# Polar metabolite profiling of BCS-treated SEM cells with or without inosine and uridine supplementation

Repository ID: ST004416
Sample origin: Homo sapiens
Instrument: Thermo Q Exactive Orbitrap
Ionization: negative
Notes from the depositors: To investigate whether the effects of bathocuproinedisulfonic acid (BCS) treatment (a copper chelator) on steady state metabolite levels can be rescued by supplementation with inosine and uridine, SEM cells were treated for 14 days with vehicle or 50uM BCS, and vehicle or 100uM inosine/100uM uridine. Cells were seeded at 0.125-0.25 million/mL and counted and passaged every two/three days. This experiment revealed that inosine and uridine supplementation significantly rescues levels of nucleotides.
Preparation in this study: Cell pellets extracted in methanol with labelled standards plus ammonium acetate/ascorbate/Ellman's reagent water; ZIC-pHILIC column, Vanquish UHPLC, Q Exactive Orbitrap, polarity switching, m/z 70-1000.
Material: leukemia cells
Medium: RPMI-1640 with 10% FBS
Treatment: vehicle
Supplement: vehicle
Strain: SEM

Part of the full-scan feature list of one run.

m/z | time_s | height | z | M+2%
106.997 | 185 | 1.8e6 | - | -
492.931 | 185 | 1.6e6 | - | -
184.962 | 187 | 7.2e7 | - | -
126.970 | 187 | 1.2e7 | 1 | -
94.996 | 188 | 2.1e6 | - | -
123.010 | 189 | 2.6e6 | - | -
153.994 | 190 | 1.1e7 | 1 | 9
257.954 | 190 | 2.1e6 | - | -
155.968 | 191 | 2.4e6 | - | -
262.988 | 191 | 2.1e6 | - | -
394.752 | 192 | 2.6e6 | - | -
395.168 | 192 | 2.2e6 | - | -
416.947 | 192 | 1.7e6 | - | -
257.869 | 194 | 4.5e6 | - | -
410.960 | 194 | 2.1e6 | - | -
94.996 | 196 | 3.5e6 | - | -
106.997 | 196 | 3.1e6 | - | -
306.967 | 196 | 2.8e6 | - | -
823.915 | 198 | 2.5e6 | - | -
286.971 | 199 | 1.6e6 | - | -
258.977 | 200 | 3.3e6 | - | -
138.991 | 202 | 4.1e6 | - | -
169.996 | 202 | 1.7e6 | - | -
307.003 | 203 | 2.5e6 | - | -
153.989 | 203 | 2.4e6 | - | -
129.021 | 205 | 3.9e6 | - | -
258.090 | 206 | 6.3e6 | - | -
395.173 | 206 | 4.1e6 | - | -
138.969 | 206 | 2.7e6 | - | -
258.095 | 207 | 4.6e6 | - | -
138.992 | 207 | 2.6e6 | - | -
138.944 | 207 | 1.6e6 | - | -
106.997 | 208 | 4.8e6 | - | -
306.967 | 208 | 3.7e6 | - | -
394.751 | 208 | 3.4e6 | - | -
164.019 | 208 | 2.4e6 | - | -
233.977 | 208 | 2.1e6 | - | -
259.963 | 208 | 2.0e6 | - | -
151.995 | 208 | 1.7e6 | - | -
110.992 | 210 | 4.9e7 | - | -
258.977 | 210 | 6.2e6 | - | -
257.875 | 210 | 4.5e6 | - | -
257.955 | 210 | 3.4e6 | - | -
261.990 | 210 | 1.8e6 | - | -
154.994 | 210 | 1.8e6 | - | -
257.963 | 211 | 7.6e6 | - | -
258.008 | 211 | 4.4e6 | - | -
153.990 | 211 | 2.6e6 | - | -
94.996 | 212 | 4.9e6 | - | -
107.992 | 213 | 9.0e6 | - | -
257.959 | 213 | 4.0e6 | - | -
87.996 | 213 | 4.0e6 | - | -
214.996 | 213 | 3.2e6 | - | -
184.023 | 213 | 2.8e6 | - | -
140.992 | 213 | 2.2e6 | - | -
229.959 | 214 | 5.8e6 | - | -
106.997 | 214 | 4.1e6 | - | -
189.992 | 214 | 3.8e6 | - | -
257.939 | 214 | 2.6e6 | - | -
258.027 | 214 | 2.3e6 | - | -
151.982 | 215 | 6.8e6 | - | -
138.021 | 217 | 2.4e7 | - | -
138.993 | 217 | 3.2e6 | - | -
200.014 | 217 | 2.7e6 | - | -
110.992 | 218 | 4.8e7 | - | -
87.885 | 218 | 1.5e7 | - | -
197.978 | 218 | 3.6e6 | - | -
243.985 | 218 | 3.2e6 | - | -
177.002 | 219 | 1.9e6 | - | -
198.015 | 219 | 1.7e6 | - | -
139.987 | 220 | 4.4e6 | - | -
423.999 | 220 | 2.2e6 | - | -
168.985 | 221 | 9.3e6 | - | -
123.996 | 221 | 5.4e6 | - | -
139.024 | 221 | 2.8e6 | - | -
225.997 | 222 | 4.2e6 | - | -
138.993 | 222 | 2.9e6 | - | -
171.016 | 223 | 5.8e6 | - | -
106.997 | 223 | 5.4e6 | - | -
87.996 | 223 | 5.1e6 | - | -
234.985 | 223 | 2.6e6 | - | -
228.979 | 225 | 5.9e6 | - | -
201.002 | 225 | 5.0e6 | - | -
153.990 | 225 | 3.3e6 | - | -
241.974 | 225 | 2.7e6 | - | -
154.997 | 227 | 2.6e6 | - | -
229.016 | 227 | 2.4e6 | - | -
258.011 | 228 | 2.8e6 | - | -
140.993 | 228 | 1.8e6 | - | -
230.982 | 229 | 9.0e6 | - | -
261.973 | 229 | 5.9e6 | - | -
206.991 | 229 | 3.6e6 | - | -
178.988 | 229 | 2.0e6 | - | -
167.989 | 229 | 1.9e6 | - | -
257.992 | 230 | 1.7e7 | - | -
258.977 | 230 | 6.1e6 | - | -
177.980 | 230 | 5.6e6 | - | -
258.004 | 230 | 4.9e6 | - | -
257.955 | 230 | 4.5e6 | - | -
110.992 | 231 | 5.0e7 | - | -
